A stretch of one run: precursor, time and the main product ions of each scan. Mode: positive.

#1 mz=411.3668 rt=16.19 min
95.0443 | 8
97.0417 | 9
101.0382 | 5
109.1278 | 8
111.1491 | 12
123.0598 | 8
125.0336 | 9
137.0380 | 9
151.1669 | 5
165.1566 | 5
179.1873 | 5
189.1041 | 5
199.0711 | 6
241.2134 | 5
257.2027 | 4
271.2081 | 5
273.2463 | 13
285.1285 | 5
287.1953 | 7
315.3011 | 7
323.1764 | 6
329.3750 | 6
345.2776 | 6
351.2426 | 7
360.3841 | 5
375.2455 | 5
392.3652 | 11
393.3386 | 100

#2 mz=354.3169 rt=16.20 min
353.2132 | 1
353.3049 | 21
353.3599 | 4
354.2310 | 5
354.3166 | 100
354.3503 | 1
354.3705 | 1
354.3935 | 1

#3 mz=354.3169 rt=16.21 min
110.1307 | 7
125.1570 | 13
137.0432 | 18
151.1385 | 15
159.1978 | 7
164.1015 | 10
178.0646 | 6
180.1163 | 10
194.2411 | 9
200.1860 | 6
207.1626 | 6
214.2394 | 8
226.1785 | 11
227.1998 | 7
228.2844 | 9
257.9973 | 6
267.0640 | 8
268.0859 | 6
281.0850 | 7
294.3031 | 21
296.1812 | 9
308.2891 | 8
312.2629 | 9
318.2865 | 12
322.3304 | 6
335.3954 | 16
336.2675 | 100
337.2641 | 26

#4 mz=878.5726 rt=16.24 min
183.9813 | 100
550.3486 | 4
568.3998 | 3
818.5914 | 4
859.8791 | 7
860.6642 | 12

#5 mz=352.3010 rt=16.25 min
351.2103 | 1
351.2888 | 12
352.2185 | 4
352.2598 | 1
352.2683 | 1
352.3015 | 100
352.3586 | 94

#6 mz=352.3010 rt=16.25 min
151.0895 | 8
156.1182 | 7
164.1591 | 18
178.1689 | 11
180.1885 | 6
197.1796 | 7
199.1328 | 8
204.1859 | 7
220.1896 | 16
222.0898 | 30
238.2115 | 6
239.3011 | 6
254.2061 | 6
266.2550 | 10
269.2079 | 7
270.2417 | 10
274.2111 | 8
282.3055 | 8
292.1551 | 32
293.1998 | 7
294.1880 | 10
295.3642 | 16
316.3602 | 7
320.2873 | 12
324.3997 | 17
333.2550 | 19
334.2682 | 100
335.1388 | 25

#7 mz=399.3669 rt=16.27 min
97.1203 | 7
101.0417 | 14
111.1017 | 10
115.0693 | 3
123.0870 | 3
125.0813 | 4
157.0466 | 6
171.1510 | 3
175.0800 | 11
185.1539 | 4
189.1745 | 4
245.1353 | 5
255.1673 | 9
269.2759 | 3
273.1983 | 6
299.0835 | 8
301.2543 | 5
315.3389 | 3
329.3198 | 4
365.3491 | 3
381.3130 | 100
382.3010 | 3

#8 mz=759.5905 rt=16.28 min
223.1973 | 3
485.3622 | 3
571.6031 | 3
617.6694 | 3
618.6290 | 12
624.2783 | 4
647.7159 | 3
669.9356 | 3
670.9128 | 3
671.7363 | 4
685.6362 | 4
697.8536 | 6
699.5321 | 29
700.6780 | 4
701.6180 | 9
705.6600 | 4
713.7170 | 11
715.8057 | 4
716.5590 | 6
723.6559 | 18
731.3462 | 5
740.6944 | 17
741.6414 | 100
742.6641 | 12

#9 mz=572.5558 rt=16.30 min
121.0909 | 7
122.0846 | 4
123.0745 | 6
135.0745 | 12
136.1613 | 7
137.1086 | 6
149.1817 | 9
150.1646 | 5
151.1219 | 5
153.1570 | 4
159.1437 | 4
172.1473 | 5
207.2526 | 5
225.1604 | 59
226.1953 | 39
254.2959 | 19
255.2975 | 20
272.3062 | 96
273.2804 | 100
274.2852 | 12
328.3802 | 10
329.3920 | 17
496.5843 | 4
497.5541 | 18
498.5447 | 5
515.5082 | 5
553.5281 | 5
554.4753 | 9

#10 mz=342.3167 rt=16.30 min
139.1183 | 7
150.0786 | 6
154.1372 | 7
160.0420 | 13
171.1617 | 9
186.2293 | 7
194.2296 | 10
202.2220 | 10
212.2639 | 11
225.2217 | 6
255.2651 | 5
258.2048 | 9
264.2573 | 20
267.1394 | 7
268.0982 | 18
272.2327 | 6
280.3141 | 10
282.2753 | 39
283.1302 | 8
286.0253 | 8
297.2856 | 30
300.1764 | 9
307.2313 | 12
310.2709 | 6
324.1663 | 100
325.2545 | 37
327.0995 | 5
333.3062 | 10

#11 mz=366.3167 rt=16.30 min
100.1127 | 1
284.2959 | 2
366.3184 | 100

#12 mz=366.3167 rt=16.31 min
115.1475 | 4
123.0721 | 7
138.0615 | 4
156.1776 | 4
170.0439 | 4
173.1290 | 3
176.1006 | 5
183.1185 | 4
197.1428 | 4
206.2518 | 4
210.2360 | 8
212.1780 | 5
225.2271 | 7
236.2327 | 5
239.2639 | 5
249.2860 | 5
260.2013 | 4
268.1935 | 4
282.1309 | 5
283.2347 | 10
284.3176 | 100
306.2463 | 15
308.2050 | 5
309.3439 | 9
321.3608 | 4
330.3035 | 10
348.2146 | 60
349.3595 | 28

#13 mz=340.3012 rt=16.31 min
339.2893 | 13
339.3415 | 1
340.0817 | 1
340.1767 | 1
340.2114 | 4
340.3008 | 100
340.3526 | 3

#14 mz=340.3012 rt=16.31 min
81.1164 | 7
97.1335 | 7
110.1380 | 8
111.0996 | 6
121.1620 | 8
123.1277 | 9
135.0391 | 5
149.1238 | 5
168.1344 | 5
193.9974 | 6
204.2269 | 5
208.1798 | 7
213.1329 | 4
247.2099 | 8
248.2280 | 8
258.2796 | 5
262.2121 | 5
265.3150 | 16
266.2493 | 30
280.2394 | 14
282.2683 | 5
294.2976 | 13
298.3088 | 9
304.2186 | 19
305.1628 | 8
321.6511 | 13
322.3476 | 100
323.1605 | 18

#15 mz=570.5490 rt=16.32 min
121.1415 | 4
123.1543 | 5
135.0663 | 10
137.1580 | 4
149.1367 | 6
151.1768 | 4
158.1767 | 4
225.1243 | 53
254.2672 | 19
271.3019 | 7
272.2862 | 100
328.2820 | 14
496.5432 | 11

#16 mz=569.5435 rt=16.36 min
121.1625 | 5
135.0921 | 10
137.1800 | 4
149.0554 | 6
151.1270 | 3
158.1660 | 4
163.0685 | 4
172.1933 | 4
207.1471 | 4
225.1533 | 46
254.2903 | 23
272.2531 | 100
328.3535 | 13
496.5724 | 10

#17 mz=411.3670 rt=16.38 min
101.0822 | 8
111.0959 | 10
123.0546 | 11
125.1542 | 12
137.1410 | 7
165.1321 | 5
179.1733 | 5
185.1716 | 5
241.2501 | 5
245.2214 | 5
271.0963 | 5
273.2885 | 11
285.2076 | 5
287.2916 | 5
301.3043 | 5
315.3494 | 5
323.2779 | 5
327.2234 | 5
329.2593 | 16
341.3187 | 9
345.2443 | 5
351.2030 | 9
355.3318 | 6
359.2719 | 6
360.4338 | 6
392.3708 | 7
393.3380 | 100
394.3914 | 8

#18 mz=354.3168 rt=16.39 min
353.2231 | 1
353.3051 | 20
353.3611 | 4
354.2322 | 5
354.2824 | 1
354.3168 | 100

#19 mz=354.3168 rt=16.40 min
110.1335 | 10
111.1138 | 7
123.1511 | 15
151.2001 | 7
152.1428 | 10
164.1843 | 7
178.1940 | 6
193.2437 | 7
194.1964 | 7
221.1266 | 5
227.2469 | 5
234.2746 | 6
237.1724 | 6
253.3174 | 7
254.2834 | 7
255.2410 | 7
266.2133 | 6
272.1992 | 5
276.3019 | 8
283.2915 | 5
284.3530 | 11
294.2546 | 19
295.2631 | 6
296.3120 | 14
318.3417 | 22
319.2919 | 12
336.1341 | 100
337.2352 | 18

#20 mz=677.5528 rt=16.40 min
184.0741 | 100
185.0777 | 26
186.0787 | 15

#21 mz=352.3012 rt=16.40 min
121.0892 | 1
352.3012 | 100

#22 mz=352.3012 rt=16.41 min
109.0954 | 6
121.1251 | 14
123.0964 | 11
137.1480 | 9
153.0886 | 8
171.1314 | 7
179.2027 | 6
180.1011 | 9
197.1238 | 5
204.1779 | 9
211.0103 | 6
218.2261 | 7
220.2614 | 11
222.1201 | 20
225.1787 | 5
226.2204 | 8
238.1803 | 6
278.2082 | 6
282.3044 | 5
283.1764 | 5
289.0317 | 6
292.0993 | 11
294.3367 | 7
295.2717 | 11
317.3042 | 7
333.3059 | 16
334.2348 | 100
335.2210 | 22

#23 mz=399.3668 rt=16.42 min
85.1039 | 5
101.0930 | 11
109.1349 | 4
111.1146 | 10
115.0363 | 4
125.0899 | 7
139.1016 | 4
157.1575 | 4
171.1119 | 4
175.0902 | 18
189.2203 | 5
199.1071 | 3
241.2109 | 4
245.2271 | 6
255.2043 | 8
269.2144 | 4
273.3013 | 6
287.2852 | 5
299.2277 | 11
315.2704 | 5
325.1952 | 4
339.1340 | 4
343.3359 | 4
347.3803 | 4
353.2523 | 4
365.4466 | 4
381.3496 | 100
382.3347 | 5

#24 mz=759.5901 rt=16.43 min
553.3491 | 4
559.3732 | 4
592.4977 | 5
615.4772 | 5
618.4379 | 4
629.5958 | 8
642.8766 | 5
645.7325 | 6
647.5230 | 4
655.4333 | 6
660.6378 | 4
670.7919 | 6
671.6570 | 6
685.4827 | 10
697.5109 | 17
698.8431 | 4
699.6440 | 26
700.5186 | 14
701.5544 | 21
703.4727 | 5
713.7346 | 7
715.6676 | 6
723.5225 | 26
724.4438 | 4
727.4590 | 5
740.6995 | 18
741.6351 | 100
742.6157 | 22

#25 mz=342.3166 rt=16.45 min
341.3076 | 14
341.3619 | 100
342.2232 | 5
342.2840 | 1
342.3177 | 70
342.3657 | 14

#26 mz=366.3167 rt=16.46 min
284.2960 | 3
366.3170 | 100

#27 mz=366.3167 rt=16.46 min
109.0656 | 7
121.0889 | 6
124.1501 | 5
138.1510 | 4
139.1147 | 5
151.1626 | 5
177.2141 | 5
185.1059 | 5
198.1542 | 5
212.2007 | 6
239.0618 | 7
240.2619 | 14
252.1931 | 6
253.2312 | 7
266.8936 | 8
268.3197 | 19
270.2220 | 5
284.2784 | 100
291.3506 | 9
292.2172 | 7
306.3153 | 14
309.3785 | 12
320.3127 | 7
321.2745 | 9
324.2556 | 12
330.3093 | 10
348.1411 | 83
349.3854 | 14

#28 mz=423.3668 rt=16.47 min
109.1291 | 11
125.1562 | 4
137.1394 | 8
151.1432 | 6
163.1295 | 4
177.1906 | 5
179.1807 | 5
191.2094 | 4
193.1558 | 6
219.0865 | 5
231.2155 | 5
247.1930 | 3
249.2422 | 4
267.3093 | 4
281.2343 | 4
285.2564 | 5
299.2499 | 5
327.1206 | 4
335.3515 | 5
341.3883 | 4
353.3593 | 4
363.3089 | 8
367.2888 | 4
371.3537 | 5
373.3773 | 24
377.3978 | 6
387.4370 | 9
405.3322 | 100

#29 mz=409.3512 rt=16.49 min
109.0774 | 12
111.1202 | 6
123.0912 | 12
135.0580 | 5
137.0953 | 9
151.1299 | 7
163.1003 | 5
165.0589 | 6
177.1768 | 5
205.2094 | 5
235.2521 | 5
265.2074 | 5
271.2636 | 5
299.2499 | 10
311.2442 | 5
325.2561 | 5
339.2974 | 6
343.2386 | 13
349.2998 | 15
357.3488 | 8
359.4020 | 32
363.2413 | 10
367.2425 | 5
373.3517 | 14
390.4108 | 11
391.2910 | 100
392.3107 | 8
409.3546 | 19

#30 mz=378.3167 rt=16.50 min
377.3050 | 16
377.3544 | 1
377.3914 | 1
378.2320 | 3
378.3169 | 100
378.3720 | 4
378.4091 | 1

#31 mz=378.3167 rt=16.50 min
96.0816 | 5
113.0433 | 6
115.0823 | 10
123.0843 | 13
137.1134 | 11
208.2574 | 8
224.2413 | 11
226.1336 | 9
235.2960 | 8
238.2636 | 13
240.2182 | 5
250.2151 | 6
254.2648 | 6
294.2836 | 5
303.9397 | 6
306.2599 | 7
308.3033 | 10
318.1982 | 19
319.3618 | 8
320.3207 | 10
321.3825 | 7
332.2909 | 11
336.3457 | 11
342.2928 | 15
343.2785 | 10
350.3931 | 12
360.2384 | 100
361.2935 | 29

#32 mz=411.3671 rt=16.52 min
109.1186 | 9
125.0928 | 12
137.1705 | 6
151.1655 | 5
165.1953 | 4
179.2249 | 4
189.1964 | 5
193.2180 | 8
241.2431 | 4
259.0557 | 7
267.2631 | 4
273.2605 | 7
285.2784 | 4
287.2440 | 6
301.3044 | 6
315.3285 | 6
323.3004 | 7
327.1705 | 5
329.3824 | 6
341.3533 | 5
345.3529 | 7
351.2901 | 4
359.4123 | 4
361.3664 | 25
375.2386 | 4
392.4207 | 9
393.3749 | 100
394.3228 | 4

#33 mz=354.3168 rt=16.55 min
269.2498 | 1
354.3166 | 100

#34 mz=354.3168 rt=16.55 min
109.1025 | 10
111.1413 | 9
118.9718 | 7
126.0348 | 6
138.1591 | 7
151.1712 | 8
154.1494 | 7
164.1974 | 9
191.1952 | 6
192.2189 | 9
194.1903 | 6
213.1484 | 9
222.1439 | 8
226.1283 | 9
251.1175 | 6
266.8963 | 25
269.3334 | 37
284.3404 | 7
294.1532 | 19
296.1880 | 14
297.2831 | 11
308.2631 | 9
310.2760 | 10
311.2329 | 7
312.2758 | 10
335.7279 | 13
336.3443 | 100
337.3219 | 13

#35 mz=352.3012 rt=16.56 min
121.0892 | 1
352.3015 | 100

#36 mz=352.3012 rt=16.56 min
121.0708 | 10
123.1575 | 14
137.1582 | 7
139.1549 | 6
152.0636 | 6
162.1139 | 9
213.1677 | 6
218.1371 | 11
219.1909 | 6
220.2439 | 9
222.1030 | 28
226.1889 | 6
235.0788 | 7
238.1765 | 11
245.9714 | 7
270.3315 | 9
278.1730 | 15
289.2681 | 12
292.1045 | 26
293.1636 | 6
294.2973 | 12
295.2515 | 16
308.3289 | 8
316.1982 | 13
320.3152 | 6
333.3001 | 12
334.2545 | 100
335.2709 | 18

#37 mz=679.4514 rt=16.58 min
184.0742 | 55
185.0780 | 8
493.2523 | 16
495.2677 | 12
511.2636 | 10
549.3152 | 81
551.3311 | 10
567.3255 | 9
605.3780 | 100
661.4410 | 43

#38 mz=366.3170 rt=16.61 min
100.1123 | 1
284.2961 | 3
366.3172 | 100

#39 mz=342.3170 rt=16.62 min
143.0964 | 6
153.1459 | 7
155.1825 | 9
158.0231 | 6
182.0921 | 9
186.0670 | 14
187.0787 | 10
201.1539 | 20
209.1782 | 12
211.1971 | 8
212.2045 | 12
253.0751 | 7
258.0803 | 8
267.1566 | 12
268.2285 | 11
269.1917 | 17
282.1140 | 42
283.1048 | 26
284.2248 | 8
286.1952 | 7
294.3421 | 11
296.2209 | 10
297.2328 | 16
300.2901 | 21
307.2994 | 8
324.1299 | 100
325.2096 | 25
333.0001 | 7

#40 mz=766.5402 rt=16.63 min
184.0231 | 100
582.6101 | 7
583.5394 | 4
625.5355 | 4
705.8636 | 6
706.5888 | 33
707.5437 | 20
747.6568 | 5
748.6440 | 15
749.5318 | 20

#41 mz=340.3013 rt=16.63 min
339.2892 | 11
339.3424 | 1
340.0352 | 1
340.1768 | 1
340.2085 | 5
340.3013 | 100
340.3556 | 12

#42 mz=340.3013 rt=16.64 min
95.1218 | 4
166.1693 | 4
178.0980 | 4
182.2187 | 4
183.0202 | 4
200.1855 | 4
221.0732 | 4
227.1297 | 7
241.1422 | 11
248.3074 | 6
252.2963 | 8
256.1529 | 4
265.2182 | 7
266.2570 | 5
268.2539 | 4
276.3278 | 6
280.2337 | 8
282.2339 | 9
283.2430 | 4
294.2383 | 11
295.2186 | 4
296.3548 | 7
297.2527 | 4
304.2461 | 17
305.3136 | 11
322.2602 | 100
323.2824 | 27
326.1566 | 4

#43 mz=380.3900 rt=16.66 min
298.3120 | 24
380.3902 | 100

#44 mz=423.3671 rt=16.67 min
95.1093 | 7
109.0805 | 10
111.1302 | 5
123.1427 | 9
125.1461 | 4
137.0730 | 8
149.0816 | 4
151.1508 | 6
163.0952 | 5
191.1929 | 4
193.1260 | 4
213.2332 | 5
267.2642 | 4
279.2966 | 4
281.1705 | 4
285.2275 | 6
299.2207 | 5
313.1907 | 5
335.3593 | 4
349.2865 | 5
363.2341 | 6
367.3189 | 6
371.3430 | 4
373.4445 | 23
377.3517 | 6
387.3583 | 10
404.1937 | 5
405.3765 | 100

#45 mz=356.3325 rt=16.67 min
355.2283 | 2
355.3206 | 59
355.3841 | 1
356.2058 | 1
356.2427 | 16
356.3260 | 100
356.4333 | 1

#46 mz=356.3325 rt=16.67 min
140.1751 | 4
158.9239 | 7
193.2038 | 8
209.1454 | 5
213.2054 | 5
224.1917 | 9
229.0908 | 5
244.2184 | 4
268.3021 | 12
269.1139 | 10
277.1795 | 4
279.0985 | 5
282.2891 | 9
293.2898 | 9
295.3518 | 4
296.2885 | 21
297.2582 | 5
306.2766 | 4
310.0750 | 9
311.2075 | 7
312.2550 | 4
313.2484 | 6
314.2161 | 12
321.2005 | 4
322.2823 | 6
328.3300 | 8
338.2986 | 100
339.3174 | 17

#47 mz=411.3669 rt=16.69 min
123.1646 | 9
125.0554 | 8
137.0878 | 8
151.0674 | 5
163.1412 | 4
179.2139 | 4
185.1677 | 4
189.2089 | 5
193.2268 | 4
255.2598 | 5
259.2363 | 6
267.1952 | 4
269.2047 | 4
271.2962 | 5
279.2368 | 5
285.2457 | 5
287.2653 | 4
301.3453 | 4
329.2595 | 7
341.3621 | 5
345.3519 | 5
351.2550 | 8
355.0367 | 7
359.4153 | 5
361.3854 | 13
375.0989 | 6
393.3138 | 100
394.4221 | 7

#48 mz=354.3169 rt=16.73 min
353.3054 | 17
353.3658 | 1
354.2317 | 4
354.3171 | 100
354.3803 | 1
354.3935 | 1

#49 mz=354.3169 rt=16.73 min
97.9924 | 6
123.1223 | 30
137.0441 | 8
138.1553 | 10
165.2143 | 10
167.1470 | 7
193.1861 | 9
194.2154 | 12
199.1438 | 6
204.0325 | 7
214.1413 | 9
221.1909 | 8
228.2663 | 6
241.1413 | 9
269.1024 | 10
271.2192 | 13
283.2690 | 12
294.3410 | 15
296.2110 | 9
297.2072 | 7
298.3559 | 7
310.0229 | 8
312.0490 | 10
318.3067 | 31
322.2928 | 7
336.1157 | 100
337.2542 | 13
354.3190 | 43

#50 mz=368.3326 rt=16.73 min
285.2997 | 1
368.3329 | 100

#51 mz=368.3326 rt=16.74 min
137.1627 | 6
138.1001 | 4
178.1273 | 6
213.1508 | 12
214.1520 | 7
220.1814 | 4
226.1472 | 3
228.1983 | 5
236.1633 | 4
238.2739 | 7
266.2640 | 12
293.2749 | 6
294.3687 | 8
306.3585 | 4
308.0928 | 14
310.3549 | 6
311.3872 | 5
312.3845 | 6
322.2661 | 9
323.3914 | 5
324.3125 | 4
326.3655 | 10
332.3517 | 16
333.4114 | 4
349.3343 | 6
350.3113 | 100
351.3381 | 18
359.8379 | 4

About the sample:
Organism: Homo sapiens
MS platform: LTQ Orbitrap Velos
Study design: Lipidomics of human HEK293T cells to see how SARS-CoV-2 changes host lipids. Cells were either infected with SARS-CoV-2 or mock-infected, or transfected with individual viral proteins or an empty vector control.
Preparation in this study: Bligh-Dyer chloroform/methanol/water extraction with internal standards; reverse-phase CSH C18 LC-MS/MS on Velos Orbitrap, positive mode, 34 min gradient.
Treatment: SARS-CoV-2 infection (USA-WA1/2020)
Strain: HEK293T-ACE2
Material: cells
Time: 24 h
Data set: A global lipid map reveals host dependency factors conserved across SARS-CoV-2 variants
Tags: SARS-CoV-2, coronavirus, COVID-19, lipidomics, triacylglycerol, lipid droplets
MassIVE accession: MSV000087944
